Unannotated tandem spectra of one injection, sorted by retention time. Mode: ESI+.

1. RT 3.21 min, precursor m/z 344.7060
{82.058,7; 84.046,12; 116.068,11; 120.088,7; 135.088,7; 137.108,16; 147.079,11; 151.126,15; 153.102,28; 162.097,9; 181.072,8; 193.172,15; 209.149,16; 221.164,45; 222.165,15; 227.102,33; 243.982,7; 244.127,25; 249.160,100; 251.154,7; 314.152,8; 336.127,7}

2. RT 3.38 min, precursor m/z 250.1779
{119.085,12; 122.082,9; 123.091,100; 130.066,67; 144.072,9; 146.084,17; 148.069,12; 167.915,9; 167.928,12; 172.029,11; 183.025,11; 184.074,9; 185.113,20; 189.136,11; 194.090,15; 204.018,11; 211.144,15; 221.123,11; 227.051,14; 233.168,10; 234.004,9; 244.010,24}

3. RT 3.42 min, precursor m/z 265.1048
{97.992,8; 110.061,10; 137.071,13; 145.025,18; 179.122,8; 183.066,10; 188.021,8; 189.130,7; 193.086,8; 208.038,5; 208.099,12; 220.134,10; 237.102,9; 243.920,10; 249.106,9; 260.123,12; 265.108,100}

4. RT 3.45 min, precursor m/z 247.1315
{113.047,3; 121.081,6; 124.082,6; 128.991,3; 153.068,2; 159.014,5; 177.863,3; 191.056,3; 226.105,6; 237.109,4; 247.131,100}

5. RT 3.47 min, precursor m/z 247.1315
{115.116,8; 124.086,7; 125.096,5; 130.038,8; 135.083,5; 152.918,6; 155.075,4; 165.067,7; 165.111,7; 169.006,8; 174.052,9; 186.121,5; 199.082,6; 212.139,9; 217.119,10; 218.081,18; 219.088,6; 223.847,10; 233.966,5; 236.112,10; 245.127,7; 247.134,100}

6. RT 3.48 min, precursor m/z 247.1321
{87.026,7; 100.076,6; 113.062,5; 120.081,7; 121.103,5; 130.024,7; 145.095,5; 149.078,7; 154.076,5; 165.073,4; 173.012,3; 179.146,6; 185.134,5; 189.123,8; 203.121,7; 206.041,4; 217.067,3; 218.085,7; 218.105,5; 219.092,9; 223.026,6; 247.131,100}

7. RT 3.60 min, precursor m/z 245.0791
{97.102,6; 98.061,5; 120.080,36; 124.089,13; 130.066,5; 136.065,7; 155.076,5; 170.020,5; 177.991,5; 178.066,6; 181.104,5; 185.067,5; 188.053,5; 200.078,7; 207.037,5; 217.133,13; 219.029,6; 226.147,9; 227.058,4; 229.008,6; 235.096,7; 245.078,100}

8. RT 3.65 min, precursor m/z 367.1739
{74.929,10; 86.097,13; 116.067,16; 125.019,10; 125.986,9; 137.088,9; 145.974,9; 147.109,10; 152.110,14; 188.044,12; 197.131,10; 199.092,10; 205.965,11; 206.981,10; 229.155,10; 235.112,10; 243.060,18; 264.172,9; 298.085,9; 322.028,12; 365.281,10; 367.174,100}

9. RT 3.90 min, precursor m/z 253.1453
{81.068,14; 86.055,9; 94.065,7; 95.085,7; 111.076,7; 122.074,7; 148.973,9; 149.094,23; 149.132,8; 169.088,11; 177.088,11; 195.100,10; 203.059,10; 210.127,17; 216.137,7; 219.092,8; 225.147,94; 231.099,10; 235.144,7; 237.130,9; 250.090,11; 253.147,100}

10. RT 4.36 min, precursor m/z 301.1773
{84.958,5; 97.067,5; 205.198,7; 254.157,6; 254.988,4; 255.018,6; 264.154,6; 265.137,8; 276.146,7; 295.103,15; 297.061,9; 297.096,17; 301.178,100}

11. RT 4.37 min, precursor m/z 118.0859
{76.935,10; 118.086,100}

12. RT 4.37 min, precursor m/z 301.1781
{83.087,11; 90.978,17; 134.072,6; 139.141,7; 177.125,9; 187.955,9; 190.025,6; 205.116,6; 211.140,9; 241.083,6; 259.174,6; 262.113,7; 263.096,7; 269.012,7; 272.171,7; 277.169,7; 278.050,6; 282.121,7; 297.059,8; 297.099,19; 299.220,18; 301.179,100}

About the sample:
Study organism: Escherichia coli
Acquired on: maXis 4G
Study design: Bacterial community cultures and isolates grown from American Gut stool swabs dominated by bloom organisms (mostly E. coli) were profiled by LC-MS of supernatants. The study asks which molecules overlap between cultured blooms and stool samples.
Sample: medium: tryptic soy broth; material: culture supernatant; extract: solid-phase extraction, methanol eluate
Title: AMG Bloom Attack
Keywords: bacteria, cultures, bloom
